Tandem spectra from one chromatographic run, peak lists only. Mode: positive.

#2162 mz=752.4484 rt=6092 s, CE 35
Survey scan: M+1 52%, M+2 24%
Ion m/z,I
736.6501,676
625.8556,227
610.9272,283
552.4938,1000
528.2455,232
441.9032,243
334.3713,238
315.7139,318
255.7354,208
252.2191,310

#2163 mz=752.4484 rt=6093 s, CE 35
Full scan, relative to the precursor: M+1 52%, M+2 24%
Ion m/z,I
736.6920,512
645.3722,668
502.2769,703
473.3018,665
390.8820,460
367.1767,1000
315.7223,899
292.8985,587
263.1140,855
251.1125,985

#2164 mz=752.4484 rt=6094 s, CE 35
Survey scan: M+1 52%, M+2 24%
Ion m/z,I
750.7382,351
736.6700,1000
661.8981,403
657.9243,360
627.5344,320
502.2868,515
315.7263,578
283.2917,466
283.1992,382
250.9392,406

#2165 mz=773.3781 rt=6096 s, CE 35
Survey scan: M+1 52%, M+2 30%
Ion m/z,I
773.3786,1000
736.6613,499
552.5000,456
526.2188,156
502.2786,255
351.7417,122
316.8452,161
315.7140,116
283.7690,176
224.2863,132

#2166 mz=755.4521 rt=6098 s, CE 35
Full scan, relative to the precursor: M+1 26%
Ion m/z,I
736.6769,1000
690.5107,298
600.7716,304
546.3123,283
502.2905,391
499.5833,351
497.9167,293
442.8464,340
334.8595,496
276.2565,463

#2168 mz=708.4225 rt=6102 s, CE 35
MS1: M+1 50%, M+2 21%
Ion m/z,I
694.9529,312
552.5166,1000
502.2953,868
380.9789,349
359.3821,443
283.0549,561
267.2731,338
251.1482,374
251.1120,816
199.0144,307

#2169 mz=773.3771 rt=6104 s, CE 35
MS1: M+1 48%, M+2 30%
Ion m/z,I
773.3773,1000
763.0341,70
736.6715,137
634.8798,71
613.4442,86
585.5973,118
552.4977,182
418.1410,89
347.2948,97
315.7178,162

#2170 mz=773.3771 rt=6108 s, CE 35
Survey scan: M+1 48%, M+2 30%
Ion m/z,I
736.6807,1000
594.7355,247
552.5142,916
519.0230,269
502.2885,336
431.0404,256
430.9822,245
388.7950,250
315.7274,479
260.8030,243

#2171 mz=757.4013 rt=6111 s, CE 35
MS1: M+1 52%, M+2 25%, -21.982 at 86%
Ion m/z,I
757.4055,1000
736.6917,152
730.1039,71
583.8503,56
581.5712,123
552.5257,141
494.4208,45
436.7524,57
368.3344,51
291.2333,59

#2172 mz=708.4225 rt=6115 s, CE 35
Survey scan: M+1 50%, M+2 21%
Ion m/z,I
307.1388,113
295.1388,150
279.1255,181
265.1096,130
263.1125,541
251.1126,1000
235.0992,395
221.0840,433
219.0865,309
207.0864,184

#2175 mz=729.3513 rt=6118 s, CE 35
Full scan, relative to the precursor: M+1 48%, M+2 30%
Ion m/z,I
729.3580,847
552.5381,1000
498.4872,707
382.8349,640
381.2288,651
381.0628,641
334.8735,833
315.7374,754
274.7874,678
271.9351,958

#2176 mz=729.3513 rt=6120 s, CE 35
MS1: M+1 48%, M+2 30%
Ion m/z,I
729.3552,1000
661.8316,264
603.2130,236
578.5560,239
552.5074,605
502.2917,439
457.1360,262
315.7281,236
308.1955,291
229.1944,238

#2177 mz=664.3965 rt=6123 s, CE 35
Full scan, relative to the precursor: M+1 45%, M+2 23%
Ion m/z,I
644.2552,266
581.8516,227
553.0494,232
552.5132,1000
480.3118,246
409.1416,246
261.9627,212
210.1495,265
171.8120,230
170.9569,291

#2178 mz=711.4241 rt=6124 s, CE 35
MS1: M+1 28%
Ion m/z,I
552.5144,1000
552.4579,181
552.2194,191
480.3811,217
441.8028,253
414.4485,182
334.9127,189
334.8587,605
334.8074,202
315.7259,405

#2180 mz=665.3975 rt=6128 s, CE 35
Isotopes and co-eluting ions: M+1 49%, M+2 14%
Ion m/z,I
295.1389,224
279.1258,246
265.1092,194
263.1125,944
251.1127,1000
235.0994,710
221.0840,579
219.0865,631
207.0864,471
191.0732,308

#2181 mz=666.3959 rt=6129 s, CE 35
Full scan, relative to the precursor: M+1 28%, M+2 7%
Ion m/z,I
295.1385,271
279.1255,267
265.1094,205
263.1126,989
251.1127,1000
235.0994,720
221.0840,502
219.0865,589
207.0864,413
191.0733,271

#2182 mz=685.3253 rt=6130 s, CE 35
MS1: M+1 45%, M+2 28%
Ion m/z,I
642.9022,304
552.5970,270
552.5085,1000
511.0385,239
507.9911,276
438.7937,248
434.3893,428
414.9221,286
334.8710,399
283.8609,247

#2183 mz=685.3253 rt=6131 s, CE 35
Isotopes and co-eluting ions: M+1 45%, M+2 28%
Ion m/z,I
678.8265,281
650.3289,307
552.5243,1000
511.6801,282
502.2923,831
451.3260,290
413.7982,333
413.6785,273
365.1541,473
234.8572,273

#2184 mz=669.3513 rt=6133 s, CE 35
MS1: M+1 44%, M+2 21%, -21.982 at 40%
Ion m/z,I
669.3500,1000
611.3903,35
607.4499,48
552.5237,123
356.6526,44
334.8652,119
315.7315,83
279.9374,35
257.7143,32
236.0874,43

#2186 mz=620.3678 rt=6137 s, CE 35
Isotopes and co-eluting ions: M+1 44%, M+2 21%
Ion m/z,I
613.9323,278
581.7954,346
552.5109,1000
526.2240,486
502.2869,461
361.2172,293
361.1379,319
334.8589,663
307.9352,271
238.8416,382

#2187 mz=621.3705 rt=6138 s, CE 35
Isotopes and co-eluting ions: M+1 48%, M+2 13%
Ion m/z,I
513.2899,254
351.1650,276
323.1515,389
307.1387,345
295.1389,280
279.1255,297
263.1127,684
251.1127,1000
235.0997,186
207.0868,191

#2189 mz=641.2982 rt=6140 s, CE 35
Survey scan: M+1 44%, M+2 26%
Ion m/z,I
614.3039,560
586.7705,462
566.0446,543
552.5367,724
552.4915,1000
552.1454,553
483.5828,465
413.7141,438
409.2628,743
315.7222,757

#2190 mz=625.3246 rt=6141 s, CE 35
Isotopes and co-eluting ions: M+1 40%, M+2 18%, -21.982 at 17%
Ion m/z,I
625.3229,1000
602.8903,18
552.5220,58
486.5565,14
486.4802,14
460.4328,18
363.1999,22
334.8669,28
203.9654,21
176.0716,18

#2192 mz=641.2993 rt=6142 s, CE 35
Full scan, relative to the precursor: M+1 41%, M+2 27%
Ion m/z,I
636.3746,269
626.2432,208
552.5266,1000
523.2721,225
439.2003,238
439.0138,302
334.8673,525
315.7275,538
230.1012,214
170.0240,208

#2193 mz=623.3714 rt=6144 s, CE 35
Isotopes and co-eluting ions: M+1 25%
Ion m/z,I
581.6343,465
552.5104,621
502.2880,1000
500.6834,590
439.1820,419
394.6593,613
334.8649,943
256.2451,392
256.2116,433
180.1545,485

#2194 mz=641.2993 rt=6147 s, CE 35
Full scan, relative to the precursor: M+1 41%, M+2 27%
Ion m/z,I
552.5147,1000
538.1329,358
537.7910,362
516.2125,414
502.2867,876
494.4760,423
441.8022,450
344.0773,404
334.8564,945
315.7229,763

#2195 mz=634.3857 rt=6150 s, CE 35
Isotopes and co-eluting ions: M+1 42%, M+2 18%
Ion m/z,I
581.6287,467
557.6882,755
531.8137,503
501.6772,428
454.8584,503
454.5413,515
373.9133,445
334.8693,1000
266.9266,502
198.9180,477

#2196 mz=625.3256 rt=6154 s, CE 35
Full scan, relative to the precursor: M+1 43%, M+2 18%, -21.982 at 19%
Ion m/z,I
625.3238,428
613.9443,120
552.5264,329
526.2291,209
486.1200,116
391.3059,201
374.2971,154
373.2956,1000
334.8697,191
315.7440,137

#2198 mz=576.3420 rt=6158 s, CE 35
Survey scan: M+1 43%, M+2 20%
Ion m/z,I
502.2987,982
416.4731,355
408.9774,455
357.2441,545
351.2439,327
315.7334,1000
279.0833,380
256.9054,330
233.9382,366
233.8887,426

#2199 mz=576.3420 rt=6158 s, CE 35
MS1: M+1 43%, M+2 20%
Ion m/z,I
469.2641,159
307.1384,109
295.1388,159
263.1127,480
253.1093,88
251.1127,1000
219.0865,279
208.0847,86
207.0864,993
191.0732,279

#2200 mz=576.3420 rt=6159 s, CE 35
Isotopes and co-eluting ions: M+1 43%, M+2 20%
Ion m/z,I
470.2670,95
469.2642,248
351.1652,146
307.1390,181
295.1389,239
279.1254,118
263.1127,461
253.1094,117
251.1127,1000
207.0865,238

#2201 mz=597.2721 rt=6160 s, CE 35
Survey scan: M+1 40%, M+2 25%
Ion m/z,I
552.5211,1000
526.3463,449
441.8277,403
420.7969,520
410.6635,574
315.7332,876
305.6714,334
237.2020,364
230.2218,691
195.7865,354

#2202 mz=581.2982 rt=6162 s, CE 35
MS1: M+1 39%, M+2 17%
Ion m/z,I
581.2957,1000
578.1237,7
573.8287,8
552.5192,34
380.9545,6
363.2928,6
315.7249,13
291.2416,6
291.1138,6
259.0647,6

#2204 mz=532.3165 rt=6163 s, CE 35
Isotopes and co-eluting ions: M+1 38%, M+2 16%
Ion m/z,I
425.2378,998
383.1917,161
351.1644,245
315.7394,85
307.1382,111
295.1388,547
263.1123,216
251.1125,420
207.0864,1000
163.0600,159

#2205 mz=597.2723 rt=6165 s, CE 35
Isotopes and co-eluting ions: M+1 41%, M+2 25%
Ion m/z,I
572.4775,832
485.8325,598
448.1300,719
447.8344,791
425.0264,951
424.9520,663
409.3328,671
352.0651,1000
258.1638,725
158.0201,735

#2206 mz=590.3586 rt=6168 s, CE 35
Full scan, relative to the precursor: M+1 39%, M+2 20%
Ion m/z,I
502.2971,1000
487.5027,583
487.3621,443
441.8588,468
334.8687,924
277.9491,433
251.1431,569
239.1511,483
236.9327,624
154.0122,488

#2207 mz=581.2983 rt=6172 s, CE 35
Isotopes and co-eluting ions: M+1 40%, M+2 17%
Ion m/z,I
581.2985,1000
493.9175,23
437.5047,33
334.8694,78
306.9661,23
299.3356,31
276.2684,47
261.8035,27
213.8128,25
177.2243,25

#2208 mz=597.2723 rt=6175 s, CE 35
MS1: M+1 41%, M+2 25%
Ion m/z,I
590.0728,362
552.5316,1000
548.4510,351
540.4810,454
504.2321,502
475.4334,314
381.3835,304
334.8690,786
235.7479,335
230.2316,281

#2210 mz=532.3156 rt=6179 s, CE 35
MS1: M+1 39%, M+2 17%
Ion m/z,I
426.2405,972
425.2371,1000
352.1665,266
351.1653,293
334.8755,332
315.7426,374
296.1431,266
295.1385,561
251.1128,356
207.0865,899

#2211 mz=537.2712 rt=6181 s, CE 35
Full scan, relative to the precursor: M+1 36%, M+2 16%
Ion m/z,I
537.2703,1000
522.6521,6
508.5498,7
354.2831,6
347.9474,6
346.8506,6
300.8354,9
218.2101,6
213.8744,6
166.9075,7

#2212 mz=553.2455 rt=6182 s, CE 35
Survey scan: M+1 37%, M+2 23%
Ion m/z,I
526.2001,1000
480.3150,518
381.0720,527
334.8597,580
315.7418,788
310.1980,785
240.9901,474
202.0770,478
181.8430,432
177.9306,442

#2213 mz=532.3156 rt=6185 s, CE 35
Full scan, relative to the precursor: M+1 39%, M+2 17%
Ion m/z,I
500.7776,277
452.8506,173
452.7778,165
426.2399,708
425.2391,397
419.7294,187
230.2346,283
209.0842,430
207.0869,1000
176.9313,160

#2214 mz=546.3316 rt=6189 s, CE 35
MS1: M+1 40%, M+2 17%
Ion m/z,I
522.6094,43
425.2373,60
425.0444,70
422.0067,41
334.8830,93
315.7465,80
296.3316,1000
246.8181,54
207.0869,144
201.0893,41

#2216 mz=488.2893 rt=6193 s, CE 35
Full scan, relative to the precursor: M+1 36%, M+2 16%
Ion m/z,I
398.4614,53
381.2115,1000
377.7797,55
361.6930,54
339.1660,243
334.8810,124
264.1467,52
251.1612,74
251.1127,729
244.0012,59

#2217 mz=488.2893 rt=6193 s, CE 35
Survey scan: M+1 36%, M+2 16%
Ion m/z,I
469.6786,116
425.0500,150
382.2135,1000
340.1659,229
339.1648,185
315.7612,94
252.1111,165
251.1121,487
240.2083,83
218.2216,79

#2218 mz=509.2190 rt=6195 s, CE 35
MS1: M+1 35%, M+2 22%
Ion m/z,I
499.5730,447
444.4501,433
420.8488,416
356.3610,403
334.8860,1000
315.7501,798
315.7150,500
263.1230,576
230.2372,455
221.0263,439

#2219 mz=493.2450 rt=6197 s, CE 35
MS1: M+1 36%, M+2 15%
Ion m/z,I
480.5859,546
480.4706,1000
471.1675,518
451.5173,476
442.0365,676
430.5273,419
430.3508,410
426.8469,532
195.1194,698
182.9802,457

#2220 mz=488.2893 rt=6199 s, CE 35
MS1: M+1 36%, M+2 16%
Ion m/z,I
480.4851,621
442.0206,475
383.2095,1000
381.0829,359
334.8879,373
315.7284,453
253.1095,456
251.1136,584
191.1281,380
147.1020,381

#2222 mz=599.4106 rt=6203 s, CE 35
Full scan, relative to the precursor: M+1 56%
Ion m/z,I
581.3994,398
552.5320,1000
526.0014,211
480.5254,212
447.1257,239
368.3579,330
353.2763,231
353.1153,257
230.2261,379
227.1702,234

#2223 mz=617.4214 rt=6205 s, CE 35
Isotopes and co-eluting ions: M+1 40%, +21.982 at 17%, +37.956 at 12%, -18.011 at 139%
Ion m/z,I
599.4087,938
552.5296,1000
474.9786,332
410.4944,322
373.1936,499
334.8612,413
305.9490,574
246.8714,320
207.8303,432
166.8401,343

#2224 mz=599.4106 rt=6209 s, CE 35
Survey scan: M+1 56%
Ion m/z,I
582.4019,1000
552.5403,152
544.3503,267
508.3511,418
432.2978,208
420.2967,291
392.2660,216
334.8766,132
222.1568,266
221.1536,387

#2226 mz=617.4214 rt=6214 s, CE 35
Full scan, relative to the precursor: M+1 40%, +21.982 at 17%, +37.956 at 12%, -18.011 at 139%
Ion m/z,I
613.9305,517
613.8837,571
600.4149,686
581.6182,808
552.5184,1000
502.2897,643
480.4328,440
381.0639,438
334.8669,671
334.8042,418

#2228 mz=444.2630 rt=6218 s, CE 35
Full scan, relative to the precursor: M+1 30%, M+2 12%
Ion m/z,I
337.1855,1000
295.1385,236
147.1012,31

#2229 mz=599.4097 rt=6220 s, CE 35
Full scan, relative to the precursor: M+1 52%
Ion m/z,I
583.5189,111
583.4041,1000
563.9326,142
552.5137,363
552.1577,151
509.3523,996
508.3473,311
462.1593,136
315.7247,263
176.1649,156

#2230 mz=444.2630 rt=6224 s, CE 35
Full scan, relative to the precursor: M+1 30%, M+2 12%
Ion m/z,I
338.1886,1000
337.1865,748
334.8745,31
296.1410,183
295.1395,216

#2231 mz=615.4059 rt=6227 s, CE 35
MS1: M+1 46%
Ion m/z,I
552.5195,668
537.2255,455
523.3441,1000
502.3105,792
480.4604,444
461.7930,357
409.3097,325
371.8299,280
334.8786,332
315.7365,511

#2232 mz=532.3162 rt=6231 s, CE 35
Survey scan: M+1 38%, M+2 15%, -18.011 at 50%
Ion m/z,I
425.2393,666
395.1630,68
383.1913,136
351.1650,191
307.1411,72
295.1396,371
263.1139,151
251.1134,423
207.0869,1000
163.0605,206

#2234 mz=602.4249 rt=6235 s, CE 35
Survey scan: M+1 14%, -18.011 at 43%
Ion m/z,I
584.4158,254
584.1384,257
581.8345,256
552.5118,1000
502.2826,534
493.3468,335
432.7222,252
407.0619,423
334.8573,604
275.0031,375

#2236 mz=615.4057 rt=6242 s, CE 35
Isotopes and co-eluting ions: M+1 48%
Ion m/z,I
612.2033,391
598.3995,880
552.5242,593
526.1870,689
502.3077,368
467.8766,571
436.2751,370
334.8655,1000
310.2871,389
173.0512,365

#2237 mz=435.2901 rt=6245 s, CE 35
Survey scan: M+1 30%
Ion m/z,I
420.9362,369
417.2776,813
377.2465,695
372.3015,450
358.8415,488
334.8641,977
315.7300,722
299.2010,1000
290.8046,521
207.0633,353

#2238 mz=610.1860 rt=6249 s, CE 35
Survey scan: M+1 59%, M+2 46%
Ion m/z,I
552.5175,107
551.2283,147
465.9073,39
425.0151,56
356.0706,578
355.0704,1000
334.8661,55
267.0268,35
266.9990,99
221.0854,61

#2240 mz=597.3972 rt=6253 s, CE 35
Ion m/z,I
581.3980,1000
563.3904,151
554.6003,111
552.5378,223
507.3459,682
502.3135,141
425.0344,117
417.2776,135
391.2625,119
221.1535,243

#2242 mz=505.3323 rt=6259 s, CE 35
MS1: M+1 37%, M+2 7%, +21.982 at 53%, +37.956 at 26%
Ion m/z,I
501.7731,114
487.3202,331
460.4582,113
429.8707,164
425.0475,194
405.2787,1000
371.2223,214
353.2082,121
323.1981,170
269.1534,327

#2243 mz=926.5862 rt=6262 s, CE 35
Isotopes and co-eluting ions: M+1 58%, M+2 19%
Ion m/z,I
851.7592,332
736.7216,555
734.0948,226
697.6633,343
690.6799,1000
681.6584,248
650.0452,446
552.5471,960
441.9490,255
308.8311,231

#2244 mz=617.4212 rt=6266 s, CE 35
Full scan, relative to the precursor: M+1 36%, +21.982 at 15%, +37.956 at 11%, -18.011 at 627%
Ion m/z,I
581.5394,181
552.5542,1000
525.8942,206
502.3169,435
334.8848,445
253.8824,192
206.8785,218
195.0015,247
194.9608,198
185.1351,171

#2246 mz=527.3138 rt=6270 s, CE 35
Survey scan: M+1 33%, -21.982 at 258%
Ion m/z,I
393.2029,1000

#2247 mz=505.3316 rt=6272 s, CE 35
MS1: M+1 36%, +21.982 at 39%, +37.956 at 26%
Ion m/z,I
468.1626,193
406.2828,1000
405.2741,263
374.6634,149
369.1423,157
334.8688,408
321.2447,146
315.7326,368
259.0778,196
213.7713,159

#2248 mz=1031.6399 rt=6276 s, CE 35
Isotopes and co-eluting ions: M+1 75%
Ion m/z,I
850.0273,394
736.6968,1000
690.6634,293
676.9757,239
650.0267,805
620.0578,279
552.5267,595
526.2735,239
408.7823,230
334.8676,439

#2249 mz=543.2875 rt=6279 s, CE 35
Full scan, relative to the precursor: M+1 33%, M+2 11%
Ion m/z,I
409.1782,1000

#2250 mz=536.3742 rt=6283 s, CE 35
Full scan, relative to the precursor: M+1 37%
Ion m/z,I
514.3655,384
502.2923,1000
480.5743,490
450.3896,369
450.0680,396
441.8377,371
425.0224,639
419.7414,376
334.8660,912
230.2211,711

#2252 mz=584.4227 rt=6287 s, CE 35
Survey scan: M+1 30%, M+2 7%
Ion m/z,I
555.0347,436
450.9879,548
376.8503,530
376.6926,385
354.8342,395
334.8850,1000
251.1629,385
208.1762,397
208.1532,358
181.0837,658

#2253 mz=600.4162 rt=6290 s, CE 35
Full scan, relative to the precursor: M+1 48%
Ion m/z,I
587.5355,419
579.0742,365
465.1358,357
455.8437,400
441.8922,396
384.0083,383
334.8617,1000
270.9980,373
263.0687,451
240.2863,376

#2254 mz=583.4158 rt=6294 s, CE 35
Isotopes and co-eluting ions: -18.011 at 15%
Ion m/z,I
565.4092,946
564.3930,588
499.9168,587
491.3569,608
449.3787,555
449.2113,462
334.8753,1000
315.7395,894
274.3028,435
157.9537,464

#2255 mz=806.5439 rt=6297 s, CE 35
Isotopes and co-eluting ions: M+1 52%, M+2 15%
Ion m/z,I
735.4915,417
690.6663,345
650.0439,1000
598.1062,287
502.3074,667
484.2465,308
422.8557,325
394.6831,558
334.8702,527
230.2276,516

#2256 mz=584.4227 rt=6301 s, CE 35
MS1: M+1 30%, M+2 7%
Ion m/z,I
581.3930,588
552.4659,541
551.0908,529
513.1946,438
502.3083,1000
384.3935,471
353.7776,707
276.2699,883
230.2769,404
204.0672,429

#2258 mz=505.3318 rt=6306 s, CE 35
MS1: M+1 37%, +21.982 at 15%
Ion m/z,I
426.7407,690
417.7827,717
352.1010,631
315.9161,537
315.7365,1000
268.1822,578
232.8153,654
230.2291,701
161.0569,579
151.8926,625

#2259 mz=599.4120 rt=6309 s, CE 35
Ion m/z,I
457.3459,317
442.1003,237
409.2527,357
409.1189,243
334.8810,1000
256.9294,286
168.9426,254
168.9345,326
160.9877,289
160.8616,221

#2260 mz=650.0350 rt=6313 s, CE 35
Ion m/z,I
613.5840,436
525.6515,373
502.2855,1000
478.5695,395
471.7263,325
467.5207,349
438.4169,333
403.8109,438
259.0270,516
165.1312,324

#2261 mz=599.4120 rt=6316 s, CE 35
Ion m/z,I
545.5964,666
442.1572,642
425.0244,1000
353.2049,711
291.7891,547
291.7341,737
276.2718,987
240.8218,832
187.2021,586
174.1633,968

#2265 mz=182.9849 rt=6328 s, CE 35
Ion m/z,I
141.9587,1000

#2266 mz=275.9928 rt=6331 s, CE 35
Ion m/z,I
210.0873,600
210.0528,481
197.8229,626
192.1444,678
192.1270,1000
190.9080,607
128.1148,469
83.0968,473
83.0955,635
83.0934,456

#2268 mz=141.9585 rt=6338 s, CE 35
Ion m/z,I
129.0592,845
120.0904,559
120.0804,546
112.1416,1000
90.8949,609
82.0859,779
74.9801,484
60.9268,531
56.0360,695
55.9725,554

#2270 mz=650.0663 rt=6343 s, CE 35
Ion m/z,I
529.6505,403
526.2170,1000
502.3008,857
463.5058,377
442.0645,525
381.1787,431
334.8956,612
334.8732,683
315.7473,692
207.8528,411

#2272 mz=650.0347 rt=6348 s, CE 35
Ion m/z,I
650.0320,1000
580.4073,270
535.8265,262
535.6525,286
502.3025,474
488.2545,271
382.2457,449
339.0916,219
339.0213,234
334.8734,523

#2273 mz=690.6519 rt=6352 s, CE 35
Ion m/z,I
684.5558,673
679.1075,619
581.6779,704
561.1947,398
502.3056,1000
466.1305,359
397.4265,387
380.8695,352
206.0014,329
205.9943,359

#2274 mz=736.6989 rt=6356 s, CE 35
Ion m/z,I
736.7034,1000
690.6652,793
650.0447,512
502.3014,654
460.4426,439
452.8549,416
438.0901,433
334.8704,897
315.7371,747
296.8010,401

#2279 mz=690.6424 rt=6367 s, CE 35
Ion m/z,I
681.3715,213
650.0306,1000
649.6855,135
593.9772,148
570.3468,195
533.8671,160
425.0277,167
334.8684,531
315.7343,390
192.1062,160

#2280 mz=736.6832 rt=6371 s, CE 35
Ion m/z,I
736.6918,1000
716.8758,237
690.6501,793
650.0273,972
613.7205,250
530.8157,249
388.0312,282
387.7008,251
294.7104,236
211.1593,253

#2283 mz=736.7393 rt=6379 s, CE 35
Ion m/z,I
690.6564,1000
686.7629,220
650.0372,609
581.6786,217
568.1855,368
502.3004,490
428.8350,229
428.6898,210
276.2726,214
236.7522,288

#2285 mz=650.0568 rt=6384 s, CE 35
Ion m/z,I
636.9727,576
502.2761,1000
502.1668,478
421.8659,477
421.5035,677
416.7332,608
394.6596,908
315.7236,957
301.2660,504
255.7710,489

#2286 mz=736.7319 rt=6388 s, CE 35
Ion m/z,I
690.6282,791
661.6908,170
650.0029,1000
638.2197,212
525.4915,216
441.9630,222
334.8556,473
305.1953,184
285.1915,166
241.2023,171

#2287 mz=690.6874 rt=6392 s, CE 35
Ion m/z,I
674.8541,482
674.5501,437
645.1287,751
540.8781,473
502.2966,1000
434.8307,690
306.9642,769
290.7313,421
251.1691,474
223.8115,450

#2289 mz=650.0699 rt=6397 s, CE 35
Ion m/z,I
502.3127,1000
455.2439,504
455.1506,369
425.0440,580
409.3058,543
392.4763,454
392.3820,386
381.0558,665
378.6702,699
292.2598,396

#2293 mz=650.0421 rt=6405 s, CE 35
Ion m/z,I
581.6529,1000
548.3637,227
526.2534,931
480.4922,548
409.3120,311
381.9704,237
381.0795,334
365.3964,302
321.9076,241
178.0179,237

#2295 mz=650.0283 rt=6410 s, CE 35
Ion m/z,I
647.0388,315
593.5511,392
485.7536,275
480.3788,322
460.4440,667
460.3201,370
409.3232,293
356.4352,318
315.7380,1000
315.6592,279

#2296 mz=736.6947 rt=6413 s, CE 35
Ion m/z,I
690.6992,1000
685.0171,288
684.9067,260
647.9650,248
644.7785,293
605.7527,242
532.9196,264
532.7758,257
529.4787,305
219.0612,277

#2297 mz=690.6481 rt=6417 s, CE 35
Ion m/z,I
650.0677,1000
502.3326,875
501.8053,408
501.4095,318
501.3149,367
473.8234,658
432.2597,306
432.2028,312
334.8878,629
311.7556,397

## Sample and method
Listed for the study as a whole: Petroselinum crispum, blank sample
MS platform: LTQ-FT (Thermo Fisher Scientific)
Sample: treatment: greenhouse grown, 15N labeled; organism: Petroselinum crispum; cultivar: Paramount
Title: LC-MS analysis of parsley
